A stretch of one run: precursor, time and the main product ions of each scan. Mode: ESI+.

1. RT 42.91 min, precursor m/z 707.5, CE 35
mass_to_charge = [595.5,596.5,317.3,521.5,539.6,688.8,577.6,335.3]
int = [10000,1864,294,177,158,158,155,102]

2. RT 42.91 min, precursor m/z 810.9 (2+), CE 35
mass_to_charge = [680.1,737.1,736.4,788.2,666.2,1164.5,722.7,681.0,1165.6,793.2,1065.6,1222.6,1221.6,1066.5]
int = [10000,9180,8394,3101,2979,2876,2502,2263,1901,1310,1265,1224,938,670]

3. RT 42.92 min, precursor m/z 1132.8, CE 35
mass_to_charge = [1101.5,1083.7,1043.7,1102.7,665.5,892.4,1043.0]
int = [10000,303,283,281,192,129,102]

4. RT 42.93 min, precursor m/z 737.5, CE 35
mass_to_charge = [595.4,596.5,597.6,304.4,335.3,317.3]
int = [10000,4026,1029,498,289,131]

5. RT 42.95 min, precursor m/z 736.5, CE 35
mass_to_charge = [595.5,596.4,304.5,335.5,718.1]
int = [10000,3708,280,158,104]

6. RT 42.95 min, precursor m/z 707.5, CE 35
mass_to_charge = [595.5,596.6,317.3,335.4,577.5,559.6,689.4]
int = [10000,1741,396,152,149,135,105]

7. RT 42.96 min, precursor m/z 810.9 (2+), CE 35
mass_to_charge = [736.7,680.5,679.8,666.2,1164.6,737.6,722.7,788.2,1065.4,1221.6,793.6,1222.7,1165.6,727.7]
int = [10000,3264,2905,2050,1754,1570,1307,1116,1110,942,804,776,775,603]

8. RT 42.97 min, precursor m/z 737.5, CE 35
mass_to_charge = [595.5,596.5,597.6,304.5,335.5,305.5]
int = [10000,3623,847,426,242,143]

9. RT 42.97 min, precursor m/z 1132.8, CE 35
mass_to_charge = [1101.4,1043.6,1102.5,665.6,664.9,892.5,859.3]
int = [10000,414,370,229,205,198,115]

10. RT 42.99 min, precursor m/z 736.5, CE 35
mass_to_charge = [595.5,596.5,304.3,335.4,317.4]
int = [10000,3135,508,179,135]

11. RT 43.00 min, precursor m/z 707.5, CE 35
mass_to_charge = [595.5,596.5,317.3,688.9,577.6,559.5,521.5,539.5,613.7,446.9]
int = [10000,2246,271,234,227,177,176,123,121,114]

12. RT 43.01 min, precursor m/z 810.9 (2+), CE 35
mass_to_charge = [736.7,679.8,680.5,737.6,666.1,1164.6,722.6,1221.6,1065.5,788.6,1165.6,787.9,681.5,794.0]
int = [10000,3469,3323,2705,2126,1969,1385,1350,1281,1105,1072,616,583,531]

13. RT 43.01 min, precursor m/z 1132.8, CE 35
mass_to_charge = [1101.5,1102.5,1043.4,1083.6,665.6,892.5,1044.1]
int = [10000,646,341,282,267,126,115]

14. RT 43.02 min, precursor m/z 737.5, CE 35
mass_to_charge = [595.5,596.5,597.5,304.5,335.5,305.5,718.0]
int = [10000,3711,723,537,290,125,107]

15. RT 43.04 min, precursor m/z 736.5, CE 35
mass_to_charge = [595.5,596.6,304.4,335.4]
int = [10000,3921,509,231]

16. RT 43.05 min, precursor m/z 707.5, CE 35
mass_to_charge = [595.5,596.5,317.3,335.3,315.2,577.7,689.7,522.5,521.5]
int = [10000,2291,406,212,158,141,115,107,100]

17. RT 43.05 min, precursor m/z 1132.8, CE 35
mass_to_charge = [1101.4,1043.5,1102.6,665.3,1083.8,892.5,647.6]
int = [10000,543,343,329,213,149,126]

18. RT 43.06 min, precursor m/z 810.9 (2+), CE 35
mass_to_charge = [736.6,680.1,1164.6,666.1,737.6,788.1,722.6,681.1,1165.6,1221.6,1065.5,728.1,1222.6,793.1]
int = [10000,5264,1971,1910,1472,1326,1235,1205,1099,952,812,668,636,626]

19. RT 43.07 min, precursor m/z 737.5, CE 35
mass_to_charge = [595.5,596.4,597.4,304.5,335.3]
int = [10000,4021,1078,326,305]

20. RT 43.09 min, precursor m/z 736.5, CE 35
mass_to_charge = [595.4,596.5,304.5,335.3,317.4]
int = [10000,3655,428,296,138]

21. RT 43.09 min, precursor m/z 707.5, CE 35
mass_to_charge = [595.5,596.5,317.3,559.7,335.5,577.4,689.4,539.5,613.6,521.6,243.2,315.5]
int = [10000,2069,438,300,211,210,181,157,148,114,112,100]

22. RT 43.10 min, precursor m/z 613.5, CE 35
mass_to_charge = [595.5,521.6,596.6,539.6,503.3,335.4,489.4,475.5,522.4,337.4,540.6,449.3,504.4,397.4]
int = [10000,3154,2776,2598,2086,1453,1410,1309,1052,861,778,752,736,669]

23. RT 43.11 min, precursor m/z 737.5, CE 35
mass_to_charge = [595.4,596.5,597.5,304.4,335.4]
int = [10000,3586,963,530,265]

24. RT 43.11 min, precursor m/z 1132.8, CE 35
mass_to_charge = [1101.5,1043.3,1102.5,1083.6,665.4,892.4]
int = [10000,493,386,226,209,178]

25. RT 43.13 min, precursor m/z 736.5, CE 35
mass_to_charge = [595.5,596.5,304.5,335.4]
int = [10000,3306,458,209]

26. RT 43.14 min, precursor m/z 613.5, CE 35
mass_to_charge = [595.5,521.4,596.6,503.4,539.4,335.4,489.5,522.5,543.4,517.4,557.5,333.4,504.6,577.6]
int = [10000,4116,3918,3743,2466,2058,1726,1362,1241,1169,1156,1048,958,940]

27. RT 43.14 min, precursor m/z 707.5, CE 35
mass_to_charge = [595.5,596.6,317.3,577.7,315.4,613.4,335.4,521.5,539.5,522.5,689.5]
int = [10000,1508,232,213,168,139,132,125,124,121,120]

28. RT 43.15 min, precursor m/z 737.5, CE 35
mass_to_charge = [595.5,596.5,597.6,304.3,335.4,317.3]
int = [10000,4199,811,728,281,102]

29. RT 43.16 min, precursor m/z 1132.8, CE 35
mass_to_charge = [1101.5,665.4,1102.4,1043.5,1083.4,892.4]
int = [10000,494,443,427,176,127]

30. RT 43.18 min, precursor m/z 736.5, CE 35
mass_to_charge = [595.5,596.5,304.5,335.4]
int = [10000,3306,575,242]

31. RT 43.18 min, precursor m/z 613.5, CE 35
mass_to_charge = [595.5,521.5,596.4,503.5,539.4,489.4,337.3,522.6,335.4,540.4,504.5,557.7,529.5,577.5]
int = [10000,4849,3406,2212,1732,1561,1232,1188,1053,1006,839,834,789,754]

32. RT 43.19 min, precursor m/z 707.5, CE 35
mass_to_charge = [595.5,596.5,317.4,577.6,689.4,613.6,559.8,335.1,553.5,316.6]
int = [10000,2363,397,207,172,152,117,112,102,102]

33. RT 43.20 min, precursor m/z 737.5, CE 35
mass_to_charge = [595.5,596.4,597.5,304.4,335.4]
int = [10000,3674,810,600,302]

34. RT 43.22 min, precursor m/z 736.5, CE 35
mass_to_charge = [595.4,596.5,304.4,335.3]
int = [10000,3816,431,201]

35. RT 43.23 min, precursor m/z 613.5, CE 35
mass_to_charge = [595.5,521.5,596.6,539.6,503.6,522.6,335.5,543.4,337.4,323.4,489.5,517.5,475.6,355.4]
int = [10000,4417,3142,2581,2507,1589,1296,1133,1096,1078,1003,903,845,817]

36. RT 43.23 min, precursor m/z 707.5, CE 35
mass_to_charge = [595.5,596.6,317.3,577.6,539.2,559.7,473.6,335.3]
int = [10000,2532,438,221,156,109,107,104]

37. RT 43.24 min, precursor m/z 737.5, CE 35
mass_to_charge = [595.5,596.5,597.5,304.5,335.4,305.4]
int = [10000,3555,677,546,383,121]

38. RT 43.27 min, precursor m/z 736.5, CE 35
mass_to_charge = [595.5,596.5,304.4,335.4,317.4]
int = [10000,3738,561,306,130]

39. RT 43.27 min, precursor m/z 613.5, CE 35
mass_to_charge = [595.5,521.5,596.6,539.5,503.5,489.3,522.5,335.3,529.6,337.5,540.6,399.4,397.4,543.5]
int = [10000,3994,3127,2642,2255,1382,1237,1166,1140,940,720,663,605,560]

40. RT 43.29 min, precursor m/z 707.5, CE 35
mass_to_charge = [595.5,596.5,317.3,689.2,335.4,577.6,315.5,613.6,559.6,593.5,503.6]
int = [10000,2139,368,269,226,132,131,122,114,105,104]

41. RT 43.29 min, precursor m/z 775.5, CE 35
mass_to_charge = [757.3,613.6,697.7,721.6,739.1,479.4,503.4,695.4,736.6,583.7,548.3,369.2,659.9,703.7]
int = [10000,9243,2751,2676,2620,2546,2527,2463,2417,2168,2104,1943,1825,1780]

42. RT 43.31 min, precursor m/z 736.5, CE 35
mass_to_charge = [595.5,596.5,304.4,335.4,317.3]
int = [10000,3342,488,246,166]

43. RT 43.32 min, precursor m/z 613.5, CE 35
mass_to_charge = [595.5,521.6,596.4,539.5,503.4,335.3,543.5,522.6,557.6,489.4,337.4,504.5,213.2,540.5]
int = [10000,3315,2306,2181,2164,1471,1440,1416,972,958,892,815,767,751]

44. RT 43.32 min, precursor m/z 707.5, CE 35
mass_to_charge = [595.5,596.6,317.3,521.6,335.4,559.5,577.6,613.5,688.7]
int = [10000,1903,424,202,172,157,141,121,105]

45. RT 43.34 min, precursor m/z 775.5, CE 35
mass_to_charge = [757.4,613.7,739.4,721.6,335.3,614.7,655.8,479.3,669.5,611.4,281.3,595.5,758.5,429.2]
int = [10000,4944,4014,2888,2032,1260,1154,1044,983,922,909,825,779,775]

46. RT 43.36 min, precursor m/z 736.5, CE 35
mass_to_charge = [595.4,596.5,304.3,335.4]
int = [10000,3179,624,275]

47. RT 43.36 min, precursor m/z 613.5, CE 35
mass_to_charge = [595.5,521.5,596.5,503.5,539.5,337.3,540.6,529.6,335.4,522.6,557.6,504.5,489.5,398.4]
int = [10000,4021,2710,2196,1851,1407,1107,956,940,785,764,758,720,703]

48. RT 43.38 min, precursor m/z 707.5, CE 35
mass_to_charge = [595.5,596.6,317.4,577.5,613.6,559.5,299.3,521.5,539.6]
int = [10000,1976,349,309,171,154,120,109,100]

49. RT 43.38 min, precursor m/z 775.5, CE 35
mass_to_charge = [757.4,613.7,739.5,721.7,612.8,664.6,443.6,548.3,679.6,479.3,429.1,722.6,376.0,405.4]
int = [10000,6748,5293,1750,1348,1257,1165,1097,1085,1000,951,889,880,782]

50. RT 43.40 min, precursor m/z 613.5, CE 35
mass_to_charge = [595.5,521.4,596.5,503.4,539.6,337.5,522.5,335.3,517.4,489.4,450.4,557.5,577.6,529.4]
int = [10000,3804,2773,2517,2153,1469,1376,1351,1194,1178,936,902,859,833]

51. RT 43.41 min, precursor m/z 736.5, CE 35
mass_to_charge = [595.5,596.5,304.4,335.3]
int = [10000,3599,696,278]

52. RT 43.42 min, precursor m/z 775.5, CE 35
mass_to_charge = [613.3,757.4,721.5,739.4,571.4,614.3,679.7,595.6,738.7,405.4,453.2,521.6,488.5,722.4]
int = [10000,5391,4209,2878,1462,1403,1247,1179,1144,1041,944,894,887,875]

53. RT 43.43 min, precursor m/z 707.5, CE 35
mass_to_charge = [595.5,596.5,317.3,521.5,335.3,577.7,689.4]
int = [10000,1984,479,257,152,132,132]

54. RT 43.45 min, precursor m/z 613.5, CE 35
mass_to_charge = [595.5,521.5,596.6,503.4,539.4,337.4,522.5,489.5,335.4,540.5,333.3,543.5,259.4,517.3]
int = [10000,4343,2776,2742,1876,1401,1234,1209,1129,1065,1014,1006,885,797]

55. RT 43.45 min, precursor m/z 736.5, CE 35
mass_to_charge = [595.5,596.5,304.4,335.4,718.1]
int = [10000,3059,768,231,114]

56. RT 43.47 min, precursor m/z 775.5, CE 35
mass_to_charge = [613.5,757.3,739.5,405.2,721.5,614.7,703.6,479.4,758.6,697.6,722.6,595.6,679.4,335.3]
int = [10000,7637,5786,2341,2247,2240,2163,1687,1582,1534,1390,1384,1339,1228]

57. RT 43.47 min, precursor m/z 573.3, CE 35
mass_to_charge = [555.2,542.5,313.4,498.5,261.5,541.9,317.3,562.3,484.3,537.4,213.4,543.4,507.5,239.3]
int = [10000,2607,2051,1515,1475,1362,1209,1013,964,884,874,686,644,634]

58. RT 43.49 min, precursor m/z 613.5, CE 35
mass_to_charge = [595.4,521.5,596.6,539.5,503.5,337.4,522.6,557.6,335.4,489.5,529.5,540.6,333.2,261.3]
int = [10000,4373,3386,2808,2014,1196,1130,1099,1093,1032,934,856,793,784]

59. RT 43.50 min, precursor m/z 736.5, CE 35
mass_to_charge = [595.4,596.6,304.5,335.3]
int = [10000,3809,807,478]

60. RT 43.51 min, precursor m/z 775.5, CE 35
mass_to_charge = [757.5,613.6,721.4,739.8,405.3,739.2,709.8,387.4,683.6,314.6,479.4,697.6,655.6,595.6]
int = [10000,7754,4521,3171,2725,2333,1499,1450,1217,1142,1123,1086,1017,963]

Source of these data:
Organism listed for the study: Solanum melongena
Mass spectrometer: LTQ-FT (Thermo Fisher Scientific)
Sample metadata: cultivar: Senryounigou; organism: Solanum melongena; tissue: flesh of fruit
Project: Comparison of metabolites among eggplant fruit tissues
